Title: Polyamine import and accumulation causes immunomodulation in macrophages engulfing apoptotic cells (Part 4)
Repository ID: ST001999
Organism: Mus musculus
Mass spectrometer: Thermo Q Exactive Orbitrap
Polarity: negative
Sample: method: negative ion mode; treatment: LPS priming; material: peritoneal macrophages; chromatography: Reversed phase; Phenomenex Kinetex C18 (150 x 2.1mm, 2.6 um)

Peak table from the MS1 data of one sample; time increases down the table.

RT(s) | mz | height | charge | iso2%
49 | 672.994 | 6.2e4 | - | -
49 | 933.014 | 5.1e4 | - | -
49 | 621.024 | 3.2e4 | - | -
49 | 798.045 | 3.1e4 | - | -
49 | 895.017 | 2.7e4 | - | -
49 | 831.035 | 2.4e4 | - | -
49 | 132.922 | 2.2e4 | - | -
49 | 757.022 | 2.1e4 | - | -
49 | 948.985 | 2.1e4 | - | -
49 | 92.010 | 1.7e4 | - | -
50 | 702.026 | 8.1e4 | - | -
50 | 879.044 | 6.9e4 | - | -
50 | 817.017 | 2.8e4 | - | -
50 | 67.029 | 1.7e4 | - | -
50 | 305.046 | 1.4e4 | - | -
50 | 865.028 | 9.1e4 | - | -
50 | 761.992 | 2.2e4 | - | -
50 | 963.004 | 2.1e4 | - | -
50 | 906.028 | 1.9e4 | - | -
50 | 921.025 | 1.4e4 | - | -
51 | 223.031 | 3.4e4 | - | -
51 | 169.011 | 1.8e4 | - | -
51 | 579.005 | 1.6e4 | - | -
51 | 684.962 | 1.5e4 | - | -
51 | 717.044 | 2.9e4 | - | -
51 | 758.978 | 2.2e4 | - | -
51 | 742.024 | 2.1e4 | - | -
51 | 940.021 | 2.0e4 | - | -
51 | 155.031 | 1.9e4 | - | -
51 | 926.000 | 1.9e4 | - | -
52 | 716.996 | 1.2e5 | - | -
52 | 620.978 | 9.2e4 | - | -
52 | 947.031 | 5.3e4 | - | -
52 | 813.015 | 5.1e4 | - | -
52 | 223.008 | 3.9e4 | - | -
52 | 814.977 | 3.4e4 | - | -
52 | 824.025 | 3.3e4 | - | -
52 | 387.052 | 2.9e4 | - | -
52 | 223.010 | 2.2e4 | - | -
52 | 713.981 | 2.1e4 | - | -
52 | 673.994 | 1.9e4 | - | -
52 | 444.985 | 1.9e4 | - | -
52 | 76.256 | 1.8e4 | - | -
52 | 870.978 | 1.5e4 | - | -
52 | 702.979 | 6.7e4 | 1 | -
52 | 798.999 | 6.0e4 | - | -
52 | 881.002 | 3.8e4 | - | -
52 | 904.963 | 3.7e4 | - | -
52 | 582.980 | 3.4e4 | - | -
52 | 770.011 | 2.5e4 | - | -
52 | 770.965 | 1.9e4 | - | -
52 | 622.977 | 1.8e4 | - | -
52 | 131.045 | 1.7e4 | - | -
52 | 497.002 | 1.7e4 | - | -
52 | 127.008 | 1.6e4 | - | -
52 | 360.999 | 1.5e4 | - | -
52 | 238.993 | 1.0e5 | - | -
52 | 126.995 | 8.4e4 | - | -
52 | 650.967 | 4.8e4 | - | -
52 | 784.980 | 3.8e4 | - | -
52 | 500.977 | 3.3e4 | - | -
52 | 606.963 | 3.3e4 | - | -
52 | 486.961 | 1.9e4 | - | -
53 | 538.975 | 8.2e4 | 1 | -
53 | 718.954 | 2.4e4 | - | -
53 | 800.957 | 2.0e4 | - | -
53 | 554.948 | 1.8e4 | - | -
53 | 508.985 | 1.0e5 | - | -
53 | 456.972 | 7.7e4 | - | -
53 | 754.995 | 3.1e4 | - | -
53 | 688.965 | 3.0e4 | - | -
53 | 418.974 | 2.5e4 | - | -
53 | 644.938 | 2.3e4 | - | -
53 | 430.969 | 2.2e4 | - | -
53 | 808.945 | 1.9e4 | - | -
53 | 80.964 | 1.8e4 | - | -
53 | 404.958 | 1.7e4 | - | -
53 | 308.979 | 1.3e4 | - | -
53 | 426.982 | 1.4e5 | - | -
53 | 142.974 | 1.4e5 | - | -
53 | 374.968 | 8.8e4 | - | -
53 | 590.988 | 7.7e4 | - | -
53 | 568.964 | 3.7e4 | - | -
53 | 778.956 | 3.6e4 | - | -
53 | 224.978 | 3.4e4 | - | -
53 | 636.951 | 2.3e4 | - | -
53 | 510.979 | 1.9e4 | - | -
53 | 682.972 | 1.3e4 | - | -
54 | 726.940 | 2.7e4 | - | -
54 | 197.042 | 1.9e4 | - | -
54 | 546.962 | 8.4e4 | - | -
54 | 292.966 | 6.1e4 | - | -
54 | 266.963 | 2.5e4 | - | -
54 | 426.961 | 2.2e4 | - | -
54 | 562.957 | 1.9e4 | - | -
54 | 450.979 | 1.2e4 | - | -
54 | 398.987 | 9.6e4 | - | -
54 | 464.959 | 8.5e4 | - | -
54 | 428.976 | 4.9e4 | - | -
54 | 480.990 | 4.8e4 | - | -
54 | 494.969 | 4.7e4 | - | -
54 | 524.959 | 3.9e4 | - | -
54 | 614.949 | 3.8e4 | - | -
54 | 576.973 | 3.5e4 | - | -
54 | 696.952 | 3.5e4 | - | -
54 | 562.935 | 3.0e4 | - | -
54 | 442.956 | 2.9e4 | - | -
54 | 682.936 | 2.9e4 | - | -
54 | 480.933 | 2.8e4 | - | -
54 | 494.948 | 2.6e4 | - | -
54 | 518.966 | 2.4e4 | - | -
54 | 332.003 | 2.4e4 | - | -
54 | 496.964 | 2.2e4 | - | -
54 | 586.954 | 2.2e4 | - | -
54 | 195.991 | 2.1e4 | - | -
54 | 712.926 | 2.1e4 | - | -
54 | 332.995 | 2.0e4 | - | -
54 | 764.936 | 2.0e4 | - | -
54 | 250.000 | 1.8e4 | - | -
54 | 668.956 | 1.5e4 | - | -
54 | 428.940 | 1.4e4 | - | -
55 | 246.981 | 1.5e5 | - | -
55 | 532.946 | 5.6e4 | - | -
55 | 412.966 | 5.4e4 | - | -
55 | 350.945 | 3.4e4 | - | -
55 | 360.953 | 3.1e4 | - | -
55 | 264.970 | 3.0e4 | - | -
55 | 548.920 | 2.4e4 | - | -
55 | 348.965 | 2.1e4 | - | -
55 | 630.922 | 2.0e4 | - | -
55 | 145.050 | 2.0e4 | - | -
55 | 480.953 | 1.9e4 | - | -
55 | 158.006 | 1.7e4 | - | -
55 | 198.931 | 1.6e4 | - | -
55 | 510.943 | 1.6e4 | - | -
55 | 334.950 | 1.5e4 | - | -
55 | 368.976 | 1.3e4 | - | -
55 | 210.962 | 1.3e4 | - | -
55 | 171.026 | 1.2e4 | - | -
55 | 382.956 | 9.7e4 | - | -
55 | 450.943 | 5.5e4 | - | -
55 | 128.958 | 4.9e4 | - | -
55 | 142.011 | 3.7e4 | - | -
55 | 518.931 | 3.2e4 | - | -
55 | 466.974 | 3.0e4 | - | -
55 | 278.950 | 2.9e4 | - | -
55 | 600.934 | 2.8e4 | - | -
55 | 76.002 | 2.8e4 | - | -
55 | 412.945 | 2.7e4 | - | -
55 | 114.988 | 2.5e4 | - | -
55 | 330.942 | 2.4e4 | - | -
55 | 436.963 | 2.4e4 | - | -
55 | 398.930 | 2.4e4 | - | -
55 | 466.917 | 2.3e4 | - | -
55 | 504.952 | 2.1e4 | - | -
55 | 586.918 | 1.9e4 | - | -
55 | 143.990 | 1.6e4 | - | -
55 | 182.967 | 1.6e4 | - | -
55 | 318.980 | 1.4e4 | - | -
55 | 346.937 | 1.3e4 | - | -
55 | 452.902 | 1.2e4 | - | -
55 | 616.906 | 1.1e4 | - | -
56 | 314.968 | 1.1e5 | - | -
56 | 330.963 | 8.6e4 | - | -
56 | 332.958 | 3.4e4 | - | -
56 | 414.961 | 3.1e4 | - | -
56 | 354.961 | 3.0e4 | - | -
56 | 114.979 | 2.1e4 | - | -
56 | 384.914 | 1.9e4 | - | -
56 | 372.927 | 1.8e4 | - | -
56 | 638.910 | 1.5e4 | - | -
56 | 276.969 | 1.3e4 | - | -
56 | 508.901 | 1.0e4 | - | -
56 | 440.914 | 1.1e4 | - | -
56 | 302.968 | 1.3e5 | - | -
56 | 180.972 | 1.1e5 | - | -
56 | 368.940 | 8.2e4 | - | -
56 | 384.971 | 6.7e4 | - | -
56 | 268.942 | 5.7e4 | - | -
56 | 246.960 | 4.3e4 | - | -
56 | 248.939 | 3.9e4 | - | -
56 | 422.948 | 3.3e4 | - | -
56 | 336.929 | 3.1e4 | - | -
56 | 504.915 | 2.6e4 | - | -
56 | 316.927 | 2.3e4 | - | -
56 | 252.947 | 2.2e4 | - | -
56 | 400.945 | 2.1e4 | - | -
56 | 250.955 | 2.0e4 | - | -
56 | 490.935 | 2.0e4 | - | -
56 | 476.920 | 1.9e4 | - | -
56 | 164.894 | 1.9e4 | - | -
56 | 306.955 | 1.9e4 | - | -
56 | 286.973 | 1.8e4 | - | -
56 | 534.904 | 1.7e4 | - | -
56 | 220.913 | 1.7e4 | - | -
56 | 558.923 | 1.6e4 | - | -
56 | 542.891 | 1.4e4 | - | -
56 | 426.899 | 1.4e4 | - | -
56 | 320.934 | 1.3e4 | - | -
56 | 466.937 | 1.3e4 | - | -
